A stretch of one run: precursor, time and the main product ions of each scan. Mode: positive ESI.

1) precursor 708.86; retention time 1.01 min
495.27 [100] 708.51 [96] 551.33 [86] 663.45 [72] 439.20 [43] 664.46 [40] 496.27 [36] 607.39 [32]
552.34 [21] 497.27 [13] 665.46 [13] 383.15 [11] 226.95 [10] 608.40 [8] 575.12 [8] 402.41 [7]
440.20 [6] 157.98 [6]

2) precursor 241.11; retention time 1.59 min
162.97 [100] 180.98 [41] 164.97 [11] 169.97 [8] 151.05 [7] 109.10 [7] 170.96 [7] 163.97 [7]
190.96 [6] 203.12 [6] 163.93 [6] 223.17 [6] 95.31 [5] 180.54 [5] 209.60 [5] 91.05 [5]
225.16 [5] 112.07 [5]

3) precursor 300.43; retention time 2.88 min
300.28 [100] 300.78 [33] 162.98 [16] 140.14 [15] 257.98 [13] 240.99 [12] 223.94 [10] 282.52 [9]
180.99 [9] 258.25 [8] 65.06 [8] 140.07 [8] 183.02 [8] 266.08 [7] 274.34 [7] 223.13 [7]
275.26 [7] 138.09 [7]

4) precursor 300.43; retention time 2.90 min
300.28 [100] 300.78 [43] 291.76 [7] 263.73 [7] 141.14 [7] 140.14 [6] 231.93 [5] 251.08 [5]
298.17 [4] 223.94 [4] 231.21 [4] 258.28 [4] 257.98 [4] 162.97 [3] 75.84 [3] 222.00 [3]
300.05 [3] 264.23 [3]

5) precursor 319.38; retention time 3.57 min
162.97 [100] 240.99 [36] 180.98 [22] 164.97 [17] 319.22 [14] 259.00 [14] 242.99 [9] 86.55 [8]
109.06 [8] 134.63 [8] 282.02 [7] 102.29 [7] 161.57 [7] 241.98 [6] 193.57 [6] 300.16 [6]
160.36 [6] 161.02 [6]

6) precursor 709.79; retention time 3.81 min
709.43 [100] 226.95 [8] 563.46 [8] 389.23 [8] 371.15 [8] 426.91 [8] 444.80 [7] 492.85 [7]
322.88 [7] 392.86 [7] 514.95 [7] 284.92 [7] 517.10 [7] 633.04 [7] 278.90 [7] 430.89 [7]
321.12 [6] 434.80 [6]

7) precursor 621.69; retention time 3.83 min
621.38 [100] 204.44 [10] 591.28 [9] 417.90 [8] 533.50 [8] 354.88 [8] 470.92 [8] 194.12 [8]
486.86 [8] 498.85 [8] 245.08 [7] 343.10 [7] 420.81 [7] 620.09 [7] 129.99 [7] 443.13 [7]
482.84 [7] 339.81 [7]

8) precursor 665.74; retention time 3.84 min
665.41 [100] 560.75 [3] 265.96 [3] 370.89 [3] 563.24 [3] 197.04 [3] 525.84 [3] 559.02 [3]
516.88 [2] 425.11 [2] 439.91 [2] 470.71 [2] 509.92 [2] 559.82 [2] 566.14 [2] 606.28 [2]
622.62 [2] 215.10 [2]

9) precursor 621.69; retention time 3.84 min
621.38 [100] 458.17 [5] 621.51 [5] 327.07 [4] 342.90 [4] 427.11 [4] 453.15 [4] 152.94 [4]
372.93 [3] 428.82 [3] 327.15 [3] 401.22 [3] 276.68 [3] 503.83 [3] 335.13 [3] 427.53 [3]
440.59 [3] 456.81 [3]

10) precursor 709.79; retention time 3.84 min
709.43 [100] 255.13 [5] 288.93 [4] 319.22 [4] 563.16 [4] 308.86 [4] 437.19 [4] 589.30 [4]
708.22 [4] 641.90 [4] 709.93 [3] 460.94 [3] 495.88 [3] 606.77 [3] 392.24 [3] 474.34 [3]
640.24 [3] 673.59 [3]

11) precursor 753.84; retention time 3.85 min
753.46 [100] 288.92 [6] 437.19 [6] 530.80 [5] 654.13 [5] 560.98 [5] 409.15 [4] 445.78 [4]
564.20 [4] 626.79 [4] 750.50 [4] 268.00 [4] 291.67 [4] 483.20 [4] 596.35 [4] 415.00 [4]
434.83 [4] 597.24 [4]

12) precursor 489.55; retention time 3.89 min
489.30 [100] 457.16 [6] 378.87 [6] 293.57 [5] 172.08 [4] 331.93 [4] 332.89 [4] 386.96 [4]
482.68 [4] 190.09 [4] 428.90 [4] 331.17 [4] 342.26 [4] 396.25 [4] 413.25 [4] 311.09 [4]
251.85 [4] 282.15 [4]

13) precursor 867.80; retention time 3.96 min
453.17 [100] 454.17 [24] 455.16 [17] 438.20 [8] 456.18 [7] 242.92 [5] 678.81 [5] 452.97 [5]
792.37 [5] 226.95 [4] 453.10 [4] 345.15 [4] 749.98 [4] 221.11 [4] 454.21 [4] 704.71 [4]
235.09 [4] 437.20 [4]

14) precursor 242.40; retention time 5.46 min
242.28 [100] 162.97 [41] 138.50 [9] 130.01 [7] 164.99 [7] 180.98 [7] 163.97 [7] 167.06 [7]
157.07 [6] 200.12 [6] 108.09 [6] 224.00 [6] 158.89 [6] 177.01 [5] 146.07 [5] 166.95 [5]
158.00 [5] 162.05 [5]

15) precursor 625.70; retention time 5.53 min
625.39 [100] 625.31 [10] 220.94 [8] 284.11 [7] 604.59 [7] 533.32 [7] 556.87 [6] 623.39 [6]
522.27 [6] 438.83 [6] 300.92 [6] 353.89 [6] 525.90 [6] 310.36 [6] 382.89 [6] 543.02 [6]
623.88 [5] 626.04 [5]

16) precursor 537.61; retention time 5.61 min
537.34 [100] 537.26 [12] 507.98 [10] 446.41 [10] 303.14 [9] 537.41 [9] 444.52 [9] 460.00 [9]
96.99 [8] 187.51 [8] 461.81 [8] 384.87 [8] 433.90 [8] 480.49 [8] 270.96 [7] 366.69 [7]
484.97 [7] 156.07 [7]

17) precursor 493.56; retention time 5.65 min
493.31 [100] 365.14 [14] 288.92 [13] 293.18 [11] 383.47 [11] 367.14 [10] 325.14 [10] 260.13 [10]
350.88 [9] 409.98 [9] 449.81 [9] 485.94 [9] 226.95 [9] 412.87 [9] 413.27 [8] 424.19 [8]
221.92 [8] 334.98 [8]

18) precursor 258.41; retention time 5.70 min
258.28 [100] 179.96 [10] 256.26 [9] 87.64 [9] 201.50 [7] 218.99 [7] 120.49 [7] 180.99 [7]
179.97 [6] 185.05 [6] 228.10 [6] 162.97 [6] 140.92 [6] 209.50 [6] 96.36 [6] 238.19 [6]
91.63 [6] 103.95 [6]

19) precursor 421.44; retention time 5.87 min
421.23 [100] 288.91 [15] 226.96 [12] 419.26 [12] 137.13 [10] 363.21 [10] 415.22 [10] 393.87 [10]
162.01 [10] 294.90 [9] 329.02 [9] 347.08 [9] 391.15 [9] 365.12 [9] 228.20 [9] 245.07 [9]
299.19 [9] 250.90 [8]

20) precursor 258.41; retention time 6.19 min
258.28 [100] 256.30 [24] 256.26 [11] 202.10 [7] 161.51 [6] 60.50 [5] 172.21 [5] 195.46 [5]
113.06 [5] 187.06 [5] 204.06 [5] 255.77 [5] 169.46 [5] 250.94 [5] 180.95 [5] 197.10 [5]
151.99 [5] 157.07 [5]

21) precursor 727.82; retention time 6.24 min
727.46 [100] 226.95 [14] 540.84 [11] 650.27 [9] 90.98 [8] 184.11 [8] 242.91 [8] 264.27 [8]
370.51 [8] 121.06 [8] 446.09 [8] 642.68 [8] 447.22 [7] 354.02 [7] 600.25 [7] 615.03 [7]
668.72 [7] 712.38 [7]

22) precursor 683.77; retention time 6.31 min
683.43 [100] 566.26 [4] 133.08 [4] 457.19 [3] 619.27 [3] 607.17 [3] 600.79 [3] 95.08 [3]
260.08 [3] 364.87 [3] 477.73 [3] 271.15 [3] 375.22 [3] 302.93 [3] 493.88 [3] 601.27 [3]
135.05 [3] 582.99 [3]

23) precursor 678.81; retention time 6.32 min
678.48 [100] 301.14 [97] 600.75 [71] 380.82 [69] 421.17 [69] 609.45 [69] 623.75 [68] 213.12 [66]
428.85 [65] 392.17 [63] 402.83 [63] 352.12 [62] 301.16 [60] 226.95 [59] 257.10 [59] 121.06 [57]
123.12 [56] 186.92 [54]

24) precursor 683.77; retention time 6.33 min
683.43 [100] 526.63 [3] 403.20 [3] 586.96 [3] 362.92 [2] 464.21 [2] 589.37 [2] 606.79 [2]
627.76 [2] 605.82 [2] 424.89 [2] 159.12 [2] 542.86 [2] 616.79 [2] 155.10 [2] 220.93 [2]
226.95 [2] 227.13 [2]

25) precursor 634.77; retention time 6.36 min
634.45 [100] 520.07 [51] 617.42 [50] 378.83 [45] 566.28 [45] 313.88 [44] 351.21 [44] 226.95 [43]
475.79 [43] 401.12 [42] 507.12 [42] 171.98 [41] 240.93 [41] 487.80 [41] 519.79 [41] 398.40 [41]
521.16 [41] 382.14 [40]

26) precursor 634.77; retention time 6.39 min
301.14 [100] 617.42 [59] 538.81 [53] 634.45 [49] 226.95 [48] 305.13 [43] 291.24 [41] 538.30 [40]
147.08 [38] 569.31 [38] 175.14 [37] 358.22 [36] 504.83 [36] 357.16 [35] 198.05 [33] 274.22 [33]
430.93 [33] 615.62 [33]

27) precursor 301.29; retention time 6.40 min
301.14 [100] 299.20 [11] 162.97 [2] 189.24 [2] 297.39 [2] 106.62 [2] 274.44 [2] 159.11 [2]
301.60 [2] 234.13 [2] 243.98 [2] 157.82 [2] 154.98 [2] 273.15 [2] 169.04 [2] 251.07 [2]
257.18 [2] 289.60 [1]

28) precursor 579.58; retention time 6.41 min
301.14 [100] 302.14 [12] 387.33 [10] 311.95 [8] 516.81 [7] 542.35 [7] 579.37 [7] 326.88 [7]
208.90 [7] 293.16 [7] 113.04 [7] 187.09 [6] 247.07 [6] 303.14 [6] 301.26 [6] 306.14 [6]
158.96 [6] 269.49 [6]

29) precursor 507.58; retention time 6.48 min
507.33 [100] 421.22 [9] 505.13 [8] 108.02 [7] 201.10 [7] 424.01 [7] 235.13 [6] 261.13 [6]
451.31 [6] 422.22 [6] 145.10 [6] 169.11 [6] 253.10 [6] 171.06 [6] 152.51 [5] 381.18 [5]
507.47 [5] 301.97 [5]

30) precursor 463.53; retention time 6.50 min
463.30 [100] 377.19 [11] 111.04 [7] 376.00 [7] 461.30 [7] 186.08 [7] 199.10 [7] 273.18 [7]
166.96 [6] 243.97 [6] 207.11 [6] 271.12 [6] 451.69 [6] 249.15 [6] 422.20 [6] 459.17 [6]
425.18 [5] 378.22 [5]

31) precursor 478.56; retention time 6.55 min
478.32 [100] 434.25 [10] 449.29 [6] 149.14 [5] 144.00 [4] 399.21 [4] 140.07 [4] 446.58 [3]
478.24 [3] 220.11 [3] 340.94 [3] 391.51 [3] 403.20 [3] 268.88 [3] 285.17 [3] 351.27 [3]
397.11 [3] 386.27 [3]

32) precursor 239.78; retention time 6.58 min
239.66 [100] 240.16 [37] 217.63 [36] 203.61 [33] 204.11 [31] 218.13 [27] 225.15 [17] 162.97 [16]
210.11 [9] 165.10 [9] 189.11 [8] 154.11 [8] 160.57 [8] 179.10 [8] 167.57 [8] 202.60 [8]
190.10 [7] 196.11 [7]

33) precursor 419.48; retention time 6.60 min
419.28 [100] 419.18 [14] 314.61 [3] 319.19 [3] 316.96 [3] 399.33 [3] 331.02 [3] 350.89 [3]
95.05 [2] 155.07 [2] 249.08 [2] 278.88 [2] 318.45 [2] 354.79 [2] 377.98 [2] 378.69 [2]
297.96 [2] 329.17 [2]

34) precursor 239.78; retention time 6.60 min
239.66 [100] 240.16 [56] 217.63 [27] 203.61 [24] 218.13 [19] 225.14 [19] 162.97 [11] 181.59 [9]
195.60 [9] 189.60 [8] 204.12 [7] 215.03 [5] 108.12 [5] 211.63 [5] 218.64 [5] 68.02 [5]
152.10 [5] 211.09 [5]

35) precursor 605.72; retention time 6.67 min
605.42 [100] 226.95 [10] 605.50 [8] 428.88 [8] 393.20 [7] 536.93 [7] 484.39 [7] 404.92 [6]
507.29 [6] 567.24 [6] 243.94 [6] 338.52 [6] 397.08 [6] 539.83 [6] 364.16 [6] 465.23 [6]
234.01 [5] 408.91 [5]

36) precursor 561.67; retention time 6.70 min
561.40 [100] 288.92 [15] 226.95 [15] 561.48 [13] 498.62 [11] 356.91 [11] 407.88 [10] 558.14 [9]
559.37 [9] 314.91 [9] 340.20 [9] 438.88 [8] 474.93 [8] 418.92 [8] 509.47 [8] 307.15 [8]
297.23 [8] 403.83 [8]

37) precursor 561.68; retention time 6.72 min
561.40 [100] 288.92 [12] 561.46 [11] 220.93 [9] 158.97 [9] 304.10 [7] 458.69 [7] 507.52 [6]
422.88 [6] 276.16 [6] 161.33 [6] 241.07 [5] 277.18 [5] 559.47 [4]

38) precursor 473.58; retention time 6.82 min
473.35 [100] 159.02 [11] 271.16 [10] 264.14 [9] 447.92 [8] 135.05 [8] 133.04 [7] 295.19 [7]
132.98 [7] 241.09 [7] 353.11 [7] 268.95 [7] 473.26 [5]

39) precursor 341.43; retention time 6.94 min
341.26 [100] 341.20 [13] 142.93 [10] 273.63 [10] 293.14 [9] 152.94 [9] 160.09 [9] 135.06 [8]
143.08 [8] 151.07 [8] 300.92 [8] 295.16 [7] 105.94 [7] 249.90 [7] 162.41 [7] 263.12 [7]
289.05 [7] 297.17 [7]

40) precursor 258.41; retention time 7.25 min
258.28 [100] 237.00 [10] 256.26 [10] 161.13 [9] 136.12 [9] 238.12 [8] 248.19 [8] 149.13 [8]
193.96 [8] 206.13 [8] 219.09 [8] 241.16 [7] 142.13 [7] 162.98 [7] 218.08 [7] 158.85 [7]
220.10 [7] 95.09 [6]

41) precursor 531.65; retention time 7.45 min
531.39 [100] 460.86 [5] 235.10 [5] 510.30 [4] 267.05 [4] 456.83 [4] 237.11 [4] 246.11 [4]
461.88 [4] 327.13 [4] 501.18 [4] 522.83 [4] 207.03 [4] 489.24 [4] 192.14 [4] 226.95 [4]
317.15 [4] 382.83 [4]

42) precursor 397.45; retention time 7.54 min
397.25 [100] 395.26 [9] 121.10 [6] 328.18 [6] 339.19 [6] 256.07 [5] 160.94 [5] 163.68 [5]
287.12 [5] 316.15 [5] 332.19 [5] 352.25 [5] 267.21 [5] 397.18 [5] 231.09 [5] 329.24 [5]
261.11 [5] 287.51 [5]

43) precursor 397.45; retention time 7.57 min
397.26 [100] 287.14 [12] 175.01 [11] 332.93 [9] 276.51 [8] 305.15 [8] 390.82 [7] 141.14 [6]
357.15 [6] 269.08 [6] 355.96 [6] 175.95 [6] 231.08 [6] 364.06 [6] 395.32 [6] 185.15 [6]
259.16 [6] 349.99 [6]

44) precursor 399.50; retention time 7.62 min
399.31 [100] 399.21 [11] 399.26 [10] 97.97 [7] 188.92 [7] 318.35 [7] 397.74 [7] 386.23 [6]
287.43 [6] 330.93 [6] 343.13 [6] 231.07 [6] 283.27 [6] 233.26 [6] 145.33 [6] 136.94 [6]
211.06 [6] 299.01 [6]

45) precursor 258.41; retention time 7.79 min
258.28 [100] 175.15 [27] 163.11 [13] 173.13 [12] 109.07 [10] 136.08 [8] 177.13 [8] 118.53 [8]
145.10 [8] 218.43 [8] 242.19 [8] 256.26 [8] 201.13 [8] 58.85 [7] 176.15 [7] 63.19 [7]
67.65 [7] 130.97 [7]

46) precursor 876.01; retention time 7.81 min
226.95 [100] 766.80 [72] 262.77 [66] 779.22 [64] 719.39 [62] 663.20 [61] 135.05 [60] 594.29 [60]
833.06 [60] 333.27 [57] 807.34 [57] 506.04 [54] 633.39 [54] 749.74 [54] 802.33 [54] 270.98 [52]
782.72 [52] 149.13 [51]

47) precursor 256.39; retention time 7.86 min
256.26 [100] 254.25 [3] 191.02 [2] 205.15 [2] 236.93 [2] 101.95 [2] 113.79 [2] 87.76 [2]
153.13 [2] 221.65 [2] 222.63 [2] 96.49 [2] 173.13 [2] 207.92 [2] 149.05 [2] 136.19 [2]
139.69 [2] 145.10 [2]

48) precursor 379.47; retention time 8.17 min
379.28 [100] 207.11 [6] 304.26 [6] 327.09 [6] 95.05 [6] 341.55 [5] 299.19 [5] 313.17 [5]
121.96 [5] 265.15 [5] 240.15 [5] 324.34 [5] 348.13 [5] 379.15 [5] 364.33 [4] 309.25 [4]
253.37 [4] 291.92 [4]

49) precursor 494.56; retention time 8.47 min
494.31 [100] 494.81 [94] 494.56 [37] 309.28 [24] 288.92 [19] 362.92 [15] 424.90 [10] 358.92 [10]
209.11 [10] 414.45 [10] 412.22 [9] 307.14 [9] 356.92 [9] 130.09 [8] 158.96 [8] 226.95 [8]
290.85 [8] 357.91 [8]

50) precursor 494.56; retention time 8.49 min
494.31 [100] 494.81 [76] 494.56 [17] 288.92 [16] 226.95 [11] 491.31 [7] 309.28 [7] 333.16 [6]
217.81 [5] 471.21 [5] 109.35 [4] 223.14 [4] 265.25 [4] 440.18 [4] 158.96 [4] 424.19 [4]
220.92 [4] 270.32 [4]

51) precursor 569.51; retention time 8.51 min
569.35 [100] 431.00 [9] 135.08 [5] 364.00 [5] 363.00 [4] 299.34 [4] 275.23 [4] 434.52 [4]
446.79 [4] 458.98 [4] 538.46 [4] 492.99 [4] 159.00 [4] 221.17 [4] 474.40 [4] 549.47 [4]
324.20 [3] 235.19 [3]

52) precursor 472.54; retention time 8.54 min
472.50 [100] 227.05 [4] 411.08 [4] 184.00 [4] 357.00 [4] 469.97 [4] 184.19 [3] 472.42 [3]
472.60 [3] 127.17 [3] 295.09 [3] 429.47 [3] 465.37 [3] 135.18 [3] 352.07 [3] 470.02 [3]
221.03 [3] 225.00 [3]

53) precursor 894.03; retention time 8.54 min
893.97 [100] 553.50 [7] 567.16 [7] 245.03 [6] 665.54 [6] 807.14 [6] 87.62 [6] 569.46 [5]
475.01 [5] 352.04 [5] 185.23 [5] 227.05 [5] 894.14 [5] 363.09 [5] 489.07 [5] 833.21 [5]
701.07 [5] 74.01 [4]

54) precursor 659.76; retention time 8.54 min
659.71 [100] 621.83 [11] 379.57 [11] 657.64 [11] 525.52 [10] 553.48 [10] 659.81 [10] 446.26 [10]
546.67 [9] 203.19 [9] 430.09 [9] 303.21 [8] 607.67 [8] 656.65 [8] 657.71 [8] 554.48 [8]

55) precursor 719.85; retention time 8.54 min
719.80 [100] 227.05 [16] 690.10 [16] 651.10 [12] 553.48 [10] 619.26 [10] 210.12 [9] 421.06 [9]
160.03 [8] 552.75 [8] 277.26 [7] 719.90 [7] 291.27 [7] 331.30 [7] 359.30 [7] 391.48 [7]
569.48 [7] 243.03 [7]

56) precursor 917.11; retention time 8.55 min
890.22 [100] 917.05 [98] 865.53 [95] 127.10 [93] 277.30 [89] 909.79 [85] 95.12 [84] 124.17 [84]
859.05 [76] 309.41 [75] 595.07 [75] 914.18 [73] 473.41 [71] 291.40 [69] 440.34 [69] 782.18 [69]
645.10 [67] 714.16 [67]

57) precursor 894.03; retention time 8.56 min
893.77 [100] 227.00 [11] 367.34 [8] 216.97 [7] 530.85 [7] 321.28 [7] 747.06 [7] 849.63 [7]
554.38 [6] 227.03 [6] 245.13 [6] 892.11 [6] 279.23 [6] 306.95 [6] 385.26 [6] 856.01 [6]
448.00 [6] 577.45 [6]

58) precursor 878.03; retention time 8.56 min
877.77 [100] 227.00 [9] 591.26 [8] 372.50 [7] 331.04 [7] 514.96 [7] 641.28 [7] 874.90 [7]
538.94 [6] 812.94 [6] 824.89 [6] 874.72 [6] 802.36 [6] 322.15 [6] 214.96 [6] 442.90 [6]
448.03 [5] 554.36 [5]

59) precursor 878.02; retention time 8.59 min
158.96 [100] 226.95 [95] 874.62 [75] 810.35 [71] 609.92 [65] 666.95 [63] 867.88 [63] 341.12 [62]
788.71 [62] 789.79 [62] 873.63 [62] 450.07 [61] 474.18 [58] 820.20 [57] 701.09 [56] 467.81 [54]
813.36 [54] 874.91 [53]

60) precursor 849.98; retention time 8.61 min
309.28 [100] 846.62 [67] 368.75 [54] 288.93 [53] 431.13 [52] 749.52 [52] 849.89 [49] 808.07 [48]
714.87 [46] 850.08 [43] 185.16 [42] 781.82 [42] 849.75 [42] 383.89 [41] 496.81 [41] 713.79 [41]
734.25 [41] 265.25 [40]

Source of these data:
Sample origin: Cyanobacteria
Instrument: maXis
Preparation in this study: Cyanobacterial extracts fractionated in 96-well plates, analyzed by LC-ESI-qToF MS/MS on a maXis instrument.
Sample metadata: method: LC-ESI-qToF MS/MS, maXis
Dataset: Cyanobacteria
Accession: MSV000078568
